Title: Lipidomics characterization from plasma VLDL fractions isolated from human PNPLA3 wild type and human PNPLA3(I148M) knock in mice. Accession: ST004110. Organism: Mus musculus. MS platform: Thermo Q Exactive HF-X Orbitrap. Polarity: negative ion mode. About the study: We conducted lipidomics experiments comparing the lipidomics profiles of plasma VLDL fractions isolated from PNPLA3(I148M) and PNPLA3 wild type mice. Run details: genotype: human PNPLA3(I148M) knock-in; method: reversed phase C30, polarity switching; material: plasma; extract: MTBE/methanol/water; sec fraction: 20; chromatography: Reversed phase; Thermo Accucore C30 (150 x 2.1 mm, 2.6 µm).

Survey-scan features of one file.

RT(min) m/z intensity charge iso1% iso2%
5.98 208.0725 5.4e4 - - -
5.98 312.9200 5.3e4 - - -
5.98 376.0678 4.9e4 - - -
5.99 262.9895 8.9e4 - - -
5.99 590.8975 5.1e4 - - -
6.01 235.9192 6.2e4 - - -
6.03 346.8598 6.8e4 - - -
6.03 572.8219 5.0e4 - - -
6.05 201.0987 6.5e4 - - -
6.05 371.8762 5.2e4 - - -
6.06 508.8931 8.0e4 - - -
6.06 227.0281 5.6e4 - - -
6.08 224.9450 1.0e5 - - -
6.08 506.8720 6.1e4 - - -
6.09 248.9322 6.4e4 - - -
6.09 294.9540 5.9e4 - - -
6.11 248.9447 2.1e5 - - -
6.11 505.9034 6.0e4 - - -
6.11 393.9434 4.8e4 - - -
6.11 471.9427 4.8e4 - - -
6.12 590.8323 6.4e4 - - -
6.12 230.0415 5.8e4 - - -
6.12 600.9191 5.1e4 - - -
6.12 243.0606 5.0e4 - - -
6.14 380.9311 6.0e4 - - -
6.17 316.0959 6.9e4 - - -
6.17 540.9235 6.2e4 - - -
6.17 347.8759 6.0e4 - - -
6.18 249.0017 2.1e5 - - -
6.18 249.2142 6.8e4 - - -
6.20 352.8542 1.8e5 - - -
6.20 236.9297 1.2e5 - - -
6.20 250.9806 7.5e4 - - -
6.20 470.9127 5.8e4 - - -
6.20 227.9065 5.3e4 - - -
6.23 504.8766 5.0e4 - - -
6.27 472.9112 5.4e4 - - -
6.29 346.8842 7.4e4 - - -
6.29 347.8759 6.9e4 - - -
6.29 357.9049 6.4e4 - - -
6.29 244.1139 6.2e4 - - -
6.29 223.7978 5.6e4 - - -
6.30 230.0414 5.6e4 - - -
6.32 390.8218 4.9e4 - - -
6.33 582.8822 5.3e4 - - -
6.35 294.9540 6.0e4 - - -
6.35 415.9251 4.8e4 - - -
6.36 346.9974 8.3e4 - - -
6.36 598.9227 5.1e4 - - -
6.42 572.8219 8.6e4 - - -
6.44 219.0984 7.3e4 - - -
6.44 235.9192 5.9e4 - - -
6.46 225.9082 8.5e4 - - -
6.46 301.5266 6.6e4 - - -
6.49 632.8830 9.9e4 - - -
6.49 212.9789 7.7e4 - - -
6.49 239.0671 6.1e4 - - -
6.51 690.7840 9.9e4 - - -
6.51 458.8945 9.6e4 - - -
6.51 585.9095 7.8e4 - - -
6.51 262.9896 7.0e4 - - -
6.51 243.0604 6.4e4 - - -
6.52 624.8591 1.7e5 - - -
6.52 658.8198 1.2e5 - - -
6.52 316.0964 8.2e4 - - -
6.52 686.7887 8.0e4 - - -
6.52 472.9109 6.3e4 - - -
6.52 221.1540 4.9e4 - - -
6.54 482.9577 1.9e5 - - -
6.54 568.8929 1.7e5 - - -
6.54 640.8101 1.5e5 - - -
6.54 534.9314 1.1e5 - - -
6.54 670.8390 9.3e4 - - -
6.54 636.8778 9.1e4 - - -
6.54 383.0798 7.6e4 - - -
6.54 530.9347 6.0e4 - - -
6.54 650.8325 5.8e4 - - -
6.55 538.9266 1.7e5 - - -
6.55 536.8642 1.6e5 - - -
6.55 248.7299 1.0e5 - - -
6.55 554.9394 9.8e4 - - -
6.55 534.8669 8.0e4 - - -
6.55 587.9069 6.6e4 - - -
6.55 316.9613 5.0e4 - - -
6.57 666.8451 8.3e4 - - -
6.57 494.8527 6.5e4 - - -
6.57 504.8781 6.1e4 - - -
6.57 605.8547 5.5e4 - - -
6.58 506.8719 9.9e4 - - -
6.58 582.8833 6.7e4 - - -
6.60 576.8825 1.1e5 - - -
6.60 672.8349 6.0e4 - - -
6.61 456.8980 8.9e4 - - -
6.61 544.8479 5.6e4 - - -
6.63 369.8785 8.6e4 - - -
6.63 392.8198 7.0e4 - - -
6.64 688.7873 1.1e5 - - -
6.64 514.8941 7.7e4 - - -
6.64 376.0680 6.9e4 - - -
6.66 354.3022 1.3e5 - - -
6.66 239.0671 6.6e4 - - -
6.66 212.9648 6.6e4 - - -
6.66 555.8766 5.4e4 - - -
6.67 505.9035 6.7e4 - - -
6.67 474.9080 4.9e4 - - -
6.69 490.8589 8.0e4 - - -
6.69 372.1139 7.8e4 - - -
6.69 626.8551 5.9e4 - - -
6.70 844.9483 9.7e4 - - -
6.70 253.1450 6.0e4 - - -
6.72 224.9447 1.5e5 - - -
6.72 212.8818 9.8e4 - - -
6.72 346.8598 7.3e4 - - -
6.72 576.8128 5.4e4 - - -
6.73 552.9426 1.4e5 - - -
6.73 480.9606 1.2e5 - - -
6.73 256.9555 1.1e5 - - -
6.73 325.1845 1.0e5 - - -
6.73 301.5280 5.1e4 - - -
6.75 249.1186 8.9e4 - - -
6.75 644.8045 8.8e4 - - -
6.75 572.8220 8.8e4 - - -
6.75 508.8690 7.9e4 - - -
6.75 574.8181 7.9e4 - - -
6.75 503.9067 7.2e4 - - -
6.75 347.8759 6.1e4 - - -
6.75 521.9162 5.4e4 - - -
6.75 553.8785 5.0e4 - - -
6.76 236.9298 1.0e5 - - -
6.76 250.9805 9.2e4 - - -
6.76 285.9093 5.4e4 - - -
6.76 239.9029 5.2e4 - - -
6.77 556.8715 1.1e5 - - -
6.77 248.8290 9.9e4 - - -
6.77 311.0478 6.5e4 - - -
6.79 598.9226 7.6e4 - - -
6.79 219.0983 6.6e4 - - -
6.79 230.0414 6.4e4 - - -
6.79 655.8298 6.1e4 - - -
6.80 652.8291 1.6e5 - - -
6.80 584.8409 9.2e4 - - -
6.80 304.9143 7.3e4 - - -
6.80 623.8657 6.8e4 - - -
6.82 212.9789 8.0e4 - - -
6.83 500.9066 1.3e5 - - -
6.83 249.1160 8.3e4 - - -
6.83 362.8763 5.3e4 - - -
6.85 582.9093 1.6e5 - - -
6.85 638.8133 1.1e5 - - -
6.85 508.8931 9.5e4 - - -
6.86 346.9977 9.1e4 - - -
6.86 253.0823 6.4e4 - - -
6.88 494.8532 1.1e5 - - -
6.88 242.1765 7.9e4 - - -
6.88 244.1140 7.1e4 - - -
6.89 359.1081 8.9e4 - - -
6.89 612.8401 7.2e4 - - -
6.89 343.1242 6.4e4 - - -
6.89 494.8723 5.9e4 - - -
6.89 535.9359 5.8e4 - - -
6.91 248.7300 1.4e5 - - -
6.91 299.0979 8.2e4 - - -
6.91 590.8324 5.6e4 - - -
6.92 590.8979 1.3e5 - - -
6.92 486.9523 1.1e5 - - -
6.92 201.0989 7.4e4 - - -
6.94 470.9393 2.1e5 - - -
6.94 249.0104 1.4e5 - - -
6.94 522.9103 9.2e4 - - -
6.94 415.9251 6.9e4 - - -
6.94 243.0605 6.3e4 - - -
6.95 248.8271 9.6e4 - - -
6.95 372.1275 6.1e4 - - -
6.97 212.8818 8.8e4 - - -
6.97 249.9638 7.9e4 - - -
6.98 257.9395 1.1e5 - - -
6.98 294.9540 6.0e4 - - -
7.00 616.8706 1.2e5 - - -
7.00 251.0917 1.0e5 - - -
7.00 372.1139 7.7e4 - - -
7.00 504.8774 6.6e4 - - -
7.00 544.8471 6.4e4 - - -
7.00 235.9192 6.1e4 - - -
7.00 454.9011 5.5e4 - - -
7.01 550.8804 2.0e5 - - -
7.01 610.8430 1.4e5 - - -
7.01 542.8533 1.0e5 - - -
7.01 554.9391 8.2e4 - - -
7.01 670.8387 7.8e4 - - -
7.01 480.9609 5.9e4 - - -
7.03 668.8421 1.1e5 - - -
7.03 548.8828 8.6e4 - - -
7.03 548.9486 5.7e4 - - -
7.04 472.9362 1.2e5 - - -
7.04 249.9639 8.8e4 - - -
7.04 571.8937 7.7e4 - - -
7.04 472.9116 7.4e4 - - -
7.04 471.9427 6.8e4 - - -
7.06 484.9550 1.8e5 - - -
7.06 262.9897 7.8e4 - - -
